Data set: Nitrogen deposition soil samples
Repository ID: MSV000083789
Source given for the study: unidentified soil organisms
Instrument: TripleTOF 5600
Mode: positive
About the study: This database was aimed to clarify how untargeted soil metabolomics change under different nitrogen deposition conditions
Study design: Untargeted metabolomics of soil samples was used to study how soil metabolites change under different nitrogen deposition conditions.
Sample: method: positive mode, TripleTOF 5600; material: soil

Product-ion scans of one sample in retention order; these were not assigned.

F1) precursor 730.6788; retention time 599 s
667.6037 100
707.5984 91
694.6299 53
414.3701 25
386.3399 24
712.5273 22
384.3315 20
402.3568 15
707.6356 14
403.3545 13
401.3501 12
695.6619 12
412.3468 8
713.6705 8
685.6255 8
713.6045 6
713.4763 6
712.5861 6
695.5191 5
694.6083 5
677.5151 5
550.4623 5
105.0718 5
667.6301 4
355.3102 4
713.6404 3
685.5886 3
685.6412 3

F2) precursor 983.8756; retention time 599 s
983.8750 100
665.6009 83
841.5322 23
965.8442 19
384.3348 12
401.3502 10
947.8768 9
841.5685 8
683.5870 6
683.6247 6
401.3657 4
947.8475 4
965.8949 3
841.4997 3
665.6550 3
393.3709 3
585.3729 2
841.5943 2

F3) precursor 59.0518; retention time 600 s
43.0211 100
42.0145 11
44.0262 8
43.0574 4

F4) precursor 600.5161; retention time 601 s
547.4683 100
313.2757 47
309.2458 18
565.4680 18
600.5074 17
235.2030 8
583.5473 7
582.5224 7
123.1192 6
109.1042 6
95.0878 5
547.4167 4
546.4950 4
121.1004 4
91.0553 3
111.1175 3
81.0704 3

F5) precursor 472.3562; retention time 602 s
393.3152 100
268.1802 35
431.3348 21
472.3498 16
393.3854 14
100.1145 13
431.3022 11
80.0501 8
297.2625 5
454.4059 4

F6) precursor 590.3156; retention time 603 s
573.2831 100
373.1883 32
573.3918 25
173.0803 25
155.0718 12
573.3086 10
109.1054 6
177.1294 6
55.0547 3

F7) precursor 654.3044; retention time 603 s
654.2996 100
601.5054 20
325.1425 17
133.0657 16
636.5699 13
573.4788 12
163.0742 10
145.0681 9
341.2869 7
107.0512 5
619.4542 5
339.2817 5
147.0775 4
487.2138 4
171.0828 4
251.1957 4
411.3572 4
189.0942 3
295.1308 3
637.4715 3
159.0819 3
143.0823 3
105.0722 3
264.2720 2
233.1081 2
93.0712 1
363.1640 1
191.0866 1

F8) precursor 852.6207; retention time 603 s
817.5889 100
835.5555 18
430.1063 14
835.6071 13
781.5612 12
195.0342 12
817.6386 10
357.2517 8
591.5172 8
373.1049 6
430.0728 5
371.2662 4
355.0659 4
353.2585 4
817.6669 3
73.0479 3
372.1008 2

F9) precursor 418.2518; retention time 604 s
201.1129 100
129.0560 60
418.2567 46
111.0436 42
401.2136 33
101.0548 22
183.0993 15
191.1013 8
46.0686 6
46.0746 3

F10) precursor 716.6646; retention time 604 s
639.5807 100
358.3106 35
657.5873 28
384.3281 26
401.3545 18
375.3377 15
699.6141 7
680.6089 6
698.6251 5
105.0704 4
681.5836 3
663.6153 2
367.3056 2
355.2983 2
663.5858 2

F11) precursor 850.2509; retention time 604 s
355.0701 100
371.1013 56
850.2385 38
341.0178 36
429.0884 32
445.1206 27
281.0515 21
815.2158 19
223.0606 13
266.9991 12
577.1077 7
503.1066 6
358.3084 6
384.3169 5
415.0356 5
297.0832 5
326.9657 4
716.5264 3
73.0478 3
815.1620 3
815.5545 3
147.0661 2
355.0299 2
221.0847 2

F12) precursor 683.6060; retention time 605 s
665.5975 100
384.3268 50
679.5747 43
401.3548 35
647.6359 31
382.3885 9
665.6671 5
638.6187 5
679.6069 5
383.3929 5
620.6028 4
355.2967 4
381.3845 4
646.6259 4
355.3591 2
620.6298 2
638.6489 2
105.0683 2

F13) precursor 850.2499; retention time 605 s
355.0712 100
371.1009 53
850.2539 43
429.0897 28
445.1227 26
341.0196 26
281.0533 22
267.0009 14
815.2170 13
503.1041 11
297.0850 8
223.0698 6
221.0855 5
207.0334 4
147.0681 4
73.0496 4
665.6088 3
384.3291 3
223.0581 2
415.0467 2
326.9745 2

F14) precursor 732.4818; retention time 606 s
653.4459 100
80.0500 75
665.6012 68
701.6191 67
105.0725 47
669.6119 43
384.3274 40
683.5997 37
385.3317 27
401.3647 24
669.6251 18
386.3415 16
639.5732 14
533.3616 10
175.0815 7
665.5632 7
624.5634 7
135.1211 5
122.1010 5
77.0387 4
145.0964 3
74.0976 2

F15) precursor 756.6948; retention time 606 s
756.6942 100
639.5764 90
657.5787 43
358.3134 35
384.3244 32
412.3793 31
721.5798 30
409.3474 26
355.3557 22
397.3744 22
657.6028 22
639.6075 19
657.6162 17
381.3657 17
665.6041 13
639.5472 13
100.1133 10
738.5759 9
665.6268 9
163.0561 9
607.5406 8
95.0879 7
105.0712 5
721.5381 5
703.5878 4
619.6198 4
249.2157 3
206.0737 2

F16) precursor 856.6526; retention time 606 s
856.6620 100
694.5922 47
676.5836 42
756.5700 15
282.2797 14
390.1973 11
803.6304 10
694.6155 9
658.5626 9
676.6324 5
125.1035 2
102.1299 2

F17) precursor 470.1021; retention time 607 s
470.1019 100
80.0498 33
89.0563 8
453.3366 4
46.0702 3
121.0981 2
87.0464 2

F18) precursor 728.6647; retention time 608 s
665.5957 100
683.6035 40
384.3283 38
401.3559 30
705.5748 22
705.6060 8
355.3016 7
728.6571 5
705.6416 4
684.6188 4
647.6340 4
647.6148 3
383.3983 3
385.3339 3
411.3528 3
693.5750 3
711.5428 2
675.6383 2
131.0854 2

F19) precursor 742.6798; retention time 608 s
665.5952 100
683.6072 41
384.3255 33
401.3490 22
724.6152 14
666.6176 8
689.5845 6
725.6100 5
725.5412 4
725.4677 4
171.1180 3
724.5416 3
707.6027 3
665.6582 3
689.6226 3
367.3068 3
647.6663 3
355.3089 3
105.0712 2
544.4829 2

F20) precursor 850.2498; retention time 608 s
355.0683 100
371.0999 52
429.0882 43
341.0114 38
445.1267 29
281.0506 27
503.1029 22
341.0293 17
850.2609 17
266.9950 14
815.1674 11
665.6006 10
223.0607 8
833.6162 8
297.0813 8
371.0760 6
384.3358 6
355.0991 5
73.0505 5
147.0683 5
445.0974 4
390.2291 4
415.0517 3

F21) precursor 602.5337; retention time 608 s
567.4857 100
549.4836 80
313.2781 42
311.2570 37
584.4999 24
189.1664 17
329.2675 15
121.1051 11
483.3539 9
213.1612 9
109.1015 8
413.3634 8
89.0617 8
153.1289 7
567.5086 7
67.0563 3

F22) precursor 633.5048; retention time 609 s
633.5032 100
615.4899 66
339.2911 35
351.2591 19
277.2225 14
149.1323 13
295.2395 7
598.4352 7
177.1309 5
83.0880 3
161.1342 2

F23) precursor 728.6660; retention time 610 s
665.5936 100
683.5955 37
401.3488 35
384.3268 31
705.5951 28
705.5686 11
705.5365 9
647.6360 7
728.6631 7
669.5955 6
367.2971 5
710.6030 5
355.2976 3
105.0689 3
693.5538 3
684.6312 3
711.5780 2
710.6382 2
122.0966 2
666.5775 2

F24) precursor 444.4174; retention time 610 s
360.3228 100
402.3680 64
444.4108 51
94.0654 36
409.3585 11
133.0838 11
360.2948 8
177.1189 7
402.3388 6
95.0829 4
80.0554 4
79.0601 4
73.0294 3
57.0697 2

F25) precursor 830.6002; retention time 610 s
830.6074 100
241.2153 24
639.5800 23
427.3224 21
358.3120 19
812.6401 10
384.3075 10
613.3968 9
343.2665 7
184.0695 7
384.3269 7
367.3194 7
621.5546 7
427.3011 5
358.3309 5
650.5579 4
535.4310 2

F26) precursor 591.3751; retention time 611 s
195.0364 100
573.4873 44
116.9675 17
313.2710 17
261.2225 12
396.3690 9
574.2802 9
129.0520 9
80.0468 8
134.9814 7
111.0476 6
83.0901 5
173.0781 5
243.2137 4
95.0873 4
335.2532 3
317.2485 3
57.0737 3

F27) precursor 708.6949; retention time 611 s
663.6390 100
645.6295 69
381.3820 24
655.5950 12
690.5797 8
663.5950 7
708.6992 7
312.3268 6
495.4382 5
472.3637 5
100.1111 5
381.4108 5
364.3687 5
102.1282 2
95.0843 2
364.3486 2

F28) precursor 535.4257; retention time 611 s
332.2961 100
290.2438 98
248.2026 82
326.9749 22
281.0432 21
381.2886 19
281.0607 16
517.4728 15
94.0659 13
535.4303 11
147.0613 10
339.2647 9
83.0903 9
121.0700 5
67.0579 4
518.2233 4

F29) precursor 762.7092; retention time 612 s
397.3494 100
667.6199 20
121.0663 17
384.3148 9
703.6621 9
386.3414 7
385.3553 6
645.6304 6
745.3582 6
744.5679 6
313.2460 5
744.5378 5
727.5768 4
299.2333 4
159.1183 4
151.1482 4
262.2529 4
229.1578 4
564.4662 3
730.5688 3
179.1814 3
709.5981 3
109.0991 3
582.5090 3
193.1882 3
762.6998 3
289.2890 3
123.1159 3

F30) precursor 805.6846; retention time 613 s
397.3490 100
409.3479 93
121.0649 20
83.0868 12
275.2721 9
787.6161 7
398.3434 7
217.1559 6
263.2777 5
179.1815 5
147.0809 4
269.1877 4
161.0953 4
191.1797 3
165.1637 3
135.1168 3
95.0867 3
287.2756 3
257.1940 3
215.1351 3
787.6677 3
189.1663 3
315.2701 3
151.1503 2
149.0930 2
139.1474 2
271.2000 2

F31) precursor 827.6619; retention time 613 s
827.6585 100
419.3294 72
431.3290 55
809.6322 16
810.6481 11
748.6165 11
419.3623 9
810.6964 8
397.3430 8
809.6801 7
197.0811 6
149.1289 6
792.5431 5
480.3790 4
432.3326 4
431.3912 3
409.3285 3
792.6445 3
791.5552 3
121.0662 3
80.0523 3
83.0867 2
149.0231 2
123.1224 2
271.2425 2
420.3326 2

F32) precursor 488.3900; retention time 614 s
80.0507 100
409.3438 12
83.0854 12
447.3348 10
415.2407 8
409.3742 8
57.0741 4
121.0692 4
95.0854 4
89.0632 4
73.0281 3
173.0996 3
81.0708 3
69.0744 3
55.0594 2
205.1085 2
191.1851 2
177.1171 2

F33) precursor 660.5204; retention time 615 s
625.4872 100
643.5000 58
643.4751 35
642.5846 35
589.4571 22
181.1212 18
301.1769 17
165.0930 16
607.4609 14
273.1906 11
403.3586 11
401.3252 10
643.5435 10
347.1918 8
519.4410 8
301.1844 8
445.3745 7
359.3134 7
319.1804 6
607.4836 6
357.2115 5
111.0447 5
119.0826 5
429.3304 4
427.3689 4
404.3571 4
135.1203 4
642.4852 3

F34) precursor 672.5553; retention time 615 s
609.4816 100
654.5957 80
165.0905 67
672.5609 51
636.6054 35
637.5360 19
429.3763 17
384.3201 16
373.3281 13
372.3215 13
401.3461 13
619.5435 12
600.5243 12
427.3674 11
181.1232 11
389.3533 10
609.5330 8
618.5278 7
582.5310 7
203.1087 6
133.0693 6
655.5803 5
618.5612 5
179.1077 5
217.1199 5
402.3614 4
390.3727 4
390.3336 4

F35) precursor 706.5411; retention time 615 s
609.4854 100
165.0934 28
80.0521 17
217.1226 11
81.0738 10
429.3816 8
425.3521 8
689.4711 8
373.3290 7
111.0434 6
689.2960 5
688.5435 5
164.0856 5
135.0793 4
372.3349 4
291.2369 3
209.1281 3

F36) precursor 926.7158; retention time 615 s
706.5861 100
891.7494 43
894.5842 29
379.2828 19
891.6527 7
231.1787 4

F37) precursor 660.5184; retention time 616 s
643.4885 100
625.4785 75
607.4750 49
301.1778 22
660.5107 20
625.5143 17
181.1181 15
579.5111 9
589.4673 8
445.3734 8
609.3541 8
139.0728 7
165.0899 6
581.4832 6
163.0768 5
445.3511 5
385.3185 5
361.3223 4
360.3269 4
151.0695 4
231.1057 3
205.1201 3
427.3615 3
189.1351 3
393.3238 3
95.0845 3
373.1953 3
89.0615 3

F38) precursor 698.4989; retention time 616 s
119.0849 100
681.4759 93
681.4508 82
680.6280 26
662.5887 23
413.3237 14
681.5386 12
680.5982 10
681.5082 8
662.6095 8
648.5903 7
644.6287 7
100.1094 7
245.1539 5
547.4150 5
131.0824 4
681.4188 4
680.6614 4
382.3782 4
133.1092 3
74.0964 3
121.1011 3
681.6191 3
682.4491 3
663.5897 3
60.0829 2

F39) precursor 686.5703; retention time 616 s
668.6165 100
386.3421 34
387.3454 32
385.3317 21
686.5751 21
609.4859 19
402.3594 17
165.0889 13
669.6215 10
403.3715 9
403.3544 7
401.3495 6
429.3666 6
105.0692 6
404.3722 5
384.3163 5
294.2857 5
633.5208 4
356.2992 4
650.5831 4
609.4460 4
257.2065 4
386.3719 3
669.6454 3
60.0815 3
591.4800 3
181.1199 2
404.3594 2

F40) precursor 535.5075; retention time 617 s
281.0574 100
248.1984 60
147.0648 54
290.2436 40
535.5029 36
341.0238 35
332.2935 29
517.4568 29
281.0414 26
297.2030 22
95.0866 22
73.0454 19
83.0870 17
133.0645 15
121.1055 14
471.4540 14
69.0721 13
415.0192 13
97.1066 12
326.9648 11
55.0567 9
91.0561 6
265.0153 5
81.0712 4
67.0556 3

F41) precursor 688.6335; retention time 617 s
653.5966 100
671.6127 38
372.3238 33
688.6381 29
384.3237 17
389.3521 13
401.3522 11
387.3365 8
508.4735 7
652.5913 7
670.5412 6
670.6066 6
370.3104 5
386.3395 5
654.5882 4
105.0709 3
670.6491 3
611.5007 3
643.4993 3
639.5797 2
526.4566 2
358.3123 2

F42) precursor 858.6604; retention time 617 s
696.6217 100
678.6031 83
773.5186 66
773.4933 39
660.5820 34
823.5618 30
678.5734 21
823.6687 20
858.6501 19
158.1564 18
351.3205 9
841.5589 8
281.2143 6
171.1401 5
283.2395 5
282.2848 5
823.6234 4
394.2938 4
696.5651 2
567.4111 2

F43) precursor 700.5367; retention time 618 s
665.5973 100
683.6043 38
384.3266 35
401.3534 22
682.5162 10
382.3082 9
682.6080 6
276.2711 6
647.5048 6
386.3386 5
355.3076 4
664.6038 4
520.4557 4
105.0720 3
399.3386 3
502.4550 3
664.5601 3
682.5394 3
355.2904 3
403.3913 3
665.4816 2
217.1878 2
401.3225 2

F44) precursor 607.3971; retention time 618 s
495.2676 100
589.4797 79
551.3317 46
313.2703 28
439.1981 25
277.2188 23
607.4027 15
307.3069 10
589.5682 10
135.1212 2

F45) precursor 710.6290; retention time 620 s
647.6406 100
381.3718 23
665.6550 22
665.6783 22
647.6048 22
710.6333 15
674.6886 15
692.6757 10
421.3526 8
95.0842 6
692.5772 5
674.6731 5
102.1274 4
383.4044 4
81.0714 3
276.2652 3

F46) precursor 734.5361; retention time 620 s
717.6138 100
667.6197 76
384.3243 64
717.3324 36
699.5729 36
372.3180 35
681.5986 33
572.5123 32
663.5652 29
734.5439 25
554.5197 24
666.5995 23
423.3642 19
681.5668 18
382.3003 18
572.4849 16
402.3565 14
400.3221 14
165.0946 13
572.5339 11
571.4968 11
554.4925 11
552.5153 11
417.3611 9
165.0831 7
717.5127 6
100.1120 5

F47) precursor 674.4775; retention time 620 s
639.5759 100
358.3080 36
657.6013 30
533.4579 30
401.3515 23
384.3286 20
375.3370 16
674.4718 8
105.0697 3
639.5051 3
375.3527 3
355.2919 3
656.5852 2
397.3507 2

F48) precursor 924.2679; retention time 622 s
924.2718 100
371.1022 95
355.0705 92
429.0897 54
445.1145 46
341.0161 33
281.0511 25
889.2339 10
519.1344 9
223.0631 7
411.3759 7
121.0634 7
297.0803 6
503.1079 6
207.0333 6
267.0041 5
411.3538 5
221.0825 5
429.1221 4
266.9961 4
415.0292 4
889.3010 3
429.0493 3
295.0992 3
593.1552 3
889.2068 3
73.0483 3
889.2701 3

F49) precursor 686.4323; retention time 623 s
668.6130 100
80.0512 46
387.3423 38
403.3646 28
386.3395 28
495.2678 26
607.3916 26
385.3303 20
551.3265 18
402.3608 16
669.6145 14
384.3238 12
401.3594 9
632.5908 9
105.0707 8
650.5838 6
404.3944 5
404.3717 5
386.3648 3
395.3655 3
666.5068 3
669.6437 2
355.2799 2
122.0964 2

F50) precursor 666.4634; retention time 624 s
648.6403 100
607.3795 30
495.2689 26
551.3251 21
385.3290 13
402.3543 11
384.3946 10
439.2022 9
384.3331 9
381.3851 9
383.4032 7
411.3518 6
648.5710 6
382.3843 5
100.1146 4
607.4139 4
401.3574 4
60.0831 4
365.3715 4
365.3541 4
131.0861 3
648.5347 3
364.3532 2
451.3551 2
411.3711 2

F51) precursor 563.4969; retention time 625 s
563.4969 100
546.2665 26
282.2737 15
360.3233 8
546.2960 8
174.0838 4
318.2887 3
276.2319 3
121.1012 3
107.0918 3
173.0784 2
546.2332 2
546.4131 2
95.0837 2
342.3183 2
83.0870 2
265.2616 1
111.0449 1
109.0992 1
